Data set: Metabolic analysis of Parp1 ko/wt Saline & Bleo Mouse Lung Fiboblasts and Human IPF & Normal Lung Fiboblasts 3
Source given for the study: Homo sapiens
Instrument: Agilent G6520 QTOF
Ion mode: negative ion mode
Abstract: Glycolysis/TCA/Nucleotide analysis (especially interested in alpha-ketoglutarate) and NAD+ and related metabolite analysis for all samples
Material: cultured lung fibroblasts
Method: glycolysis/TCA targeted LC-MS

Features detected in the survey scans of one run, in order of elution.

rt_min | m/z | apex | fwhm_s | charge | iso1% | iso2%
24.11 | 856.983 | 5.4e2 | 6 | - | - | -
24.14 | 257.923 | 6.8e2 | 21 | - | - | -
24.16 | 193.053 | 9.2e2 | 27 | - | - | -
24.18 | 314.907 | 7.0e2 | 48 | - | - | -
24.18 | 211.931 | 6.9e2 | 14 | - | - | -
24.18 | 143.106 | 6.1e2 | 48 | - | - | -
24.19 | 257.818 | 5.9e2 | 7 | - | - | -
24.21 | 192.957 | 5.8e2 | 24 | - | - | -
24.23 | 984.001 | 1.3e3 | 48 | - | - | -
24.23 | 208.071 | 9.1e2 | 61 | - | - | -
24.23 | 284.268 | 5.6e2 | 6 | - | - | -
24.24 | 364.889 | 9.0e2 | 16 | - | - | -
24.24 | 116.972 | 6.4e2 | 27 | - | - | -
24.26 | 487.288 | 8.7e2 | 10 | - | - | -
24.26 | 332.915 | 6.3e2 | 20 | - | - | -
24.26 | 255.825 | 5.2e2 | 11 | - | - | -
24.26 | 116.930 | 5.1e2 | 5 | - | - | -
24.28 | 197.805 | 5.3e2 | 16 | - | - | -
24.29 | 209.066 | 5.1e2 | 6 | - | - | -
24.31 | 312.906 | 1.3e3 | 122 | - | - | -
24.33 | 234.919 | 1.0e3 | 21 | - | - | -
24.33 | 909.053 | 5.7e2 | 68 | - | - | -
24.33 | 223.022 | 5.3e2 | 8 | - | - | -
24.34 | 211.929 | 6.5e2 | 8 | - | - | -
24.34 | 257.818 | 5.6e2 | 6 | - | - | -
24.36 | 94.980 | 6.7e2 | 67 | - | - | -
24.39 | 233.926 | 8.7e2 | 7 | - | - | -
24.39 | 284.266 | 6.7e2 | 10 | - | - | -
24.39 | 693.969 | 6.5e2 | 34 | - | - | -
24.41 | 176.042 | 9.9e2 | 8 | - | - | -
24.41 | 305.026 | 7.8e2 | 10 | - | - | -
24.41 | 1008.008 | 7.2e2 | 11 | - | - | -
24.41 | 978.977 | 6.4e2 | 16 | - | - | -
24.41 | 709.940 | 5.3e2 | 35 | - | - | -
24.44 | 581.959 | 6.5e2 | 21 | - | - | -
24.46 | 177.036 | 5.2e2 | 5 | - | - | -
24.48 | 306.071 | 5.5e2 | 14 | - | - | -
24.49 | 233.921 | 9.3e2 | 6 | - | - | -
24.49 | 487.288 | 7.9e2 | 19 | - | - | -
24.49 | 255.822 | 5.4e2 | 18 | - | - | -
24.49 | 345.089 | 5.3e2 | 19 | - | - | -
24.49 | 423.091 | 5.2e2 | 9 | - | - | -
24.51 | 136.891 | 8.9e2 | 23 | - | - | -
24.53 | 364.886 | 9.1e2 | 32 | - | - | -
24.53 | 287.909 | 7.8e2 | 14 | - | - | -
24.53 | 693.964 | 5.7e2 | 15 | - | - | -
24.54 | 1063.028 | 8.3e2 | 9 | - | - | -
24.54 | 274.052 | 6.2e2 | 6 | - | - | -
24.54 | 866.007 | 6.0e2 | 33 | - | - | -
24.56 | 192.955 | 5.9e2 | 15 | - | - | -
24.58 | 1007.993 | 6.4e2 | 21 | - | - | -
24.58 | 257.927 | 5.9e2 | 7 | - | - | -
24.58 | 195.031 | 5.2e2 | 18 | - | - | -
24.59 | 112.984 | 5.2e2 | 27 | - | - | -
24.63 | 173.076 | 6.4e2 | 91 | - | - | -
24.63 | 284.270 | 5.4e2 | 8 | - | - | -
24.63 | 270.938 | 5.3e2 | 37 | - | - | -
24.64 | 314.907 | 5.1e2 | 24 | - | - | -
24.66 | 345.084 | 5.5e2 | 10 | - | - | -
24.66 | 162.839 | 5.1e2 | 17 | - | - | -
24.68 | 325.018 | 9.3e2 | 19 | - | - | -
24.68 | 263.049 | 8.6e2 | 7 | - | - | -
24.68 | 284.264 | 5.8e2 | 11 | - | - | -
24.69 | 1063.020 | 8.6e2 | 91 | - | - | -
24.69 | 1005.970 | 7.9e2 | 39 | - | - | -
24.69 | 255.819 | 6.9e2 | 26 | - | - | -
24.69 | 227.199 | 6.2e2 | 40 | - | - | -
24.69 | 121.030 | 6.0e2 | 10 | - | - | -
24.69 | 882.023 | 5.8e2 | 41 | - | - | -
24.71 | 234.922 | 1.1e3 | 29 | - | - | -
24.71 | 116.971 | 9.6e2 | 4 | - | - | -
24.71 | 171.134 | 7.7e2 | 28 | - | - | -
24.73 | 128.035 | 1.1e3 | 67 | - | - | -
24.74 | 263.055 | 6.8e2 | 16 | - | - | -
24.74 | 306.076 | 6.2e2 | 14 | - | - | -
24.74 | 219.845 | 5.6e2 | 16 | - | - | -
24.76 | 234.919 | 1.1e3 | 31 | - | - | -
24.76 | 171.101 | 8.2e2 | 102 | - | - | -
24.78 | 978.976 | 6.0e2 | 45 | - | - | -
24.79 | 299.003 | 6.9e2 | 9 | - | - | -
24.79 | 257.923 | 6.3e2 | 41 | - | - | -
24.79 | 211.929 | 5.8e2 | 21 | - | - | -
24.81 | 310.900 | 1.2e3 | 36 | - | - | -
24.81 | 981.689 | 6.0e2 | 5 | - | - | -
24.83 | 116.971 | 9.6e2 | 58 | - | - | -
24.83 | 305.020 | 6.0e2 | 11 | - | - | -
24.83 | 195.034 | 5.2e2 | 18 | - | - | -
24.86 | 292.893 | 1.1e3 | 8 | - | - | -
24.91 | 186.972 | 6.6e2 | 90 | - | - | -
25.01 | 233.923 | 1.2e3 | 43 | - | - | -
25.01 | 305.025 | 5.7e2 | 6 | - | - | -
25.03 | 325.018 | 8.6e2 | 20 | - | - | -
25.04 | 306.074 | 5.2e2 | 5 | - | - | -
25.06 | 285.097 | 1.3e3 | 49 | - | - | -
25.08 | 186.975 | 5.3e2 | 18 | - | - | -
25.09 | 332.913 | 5.2e2 | 10 | - | - | -
25.11 | 325.014 | 1.1e3 | 11 | - | - | -
25.11 | 171.134 | 6.5e2 | 15 | - | - | -
25.13 | 263.050 | 7.8e2 | 26 | - | - | -
25.14 | 314.905 | 5.1e2 | 10 | - | - | -
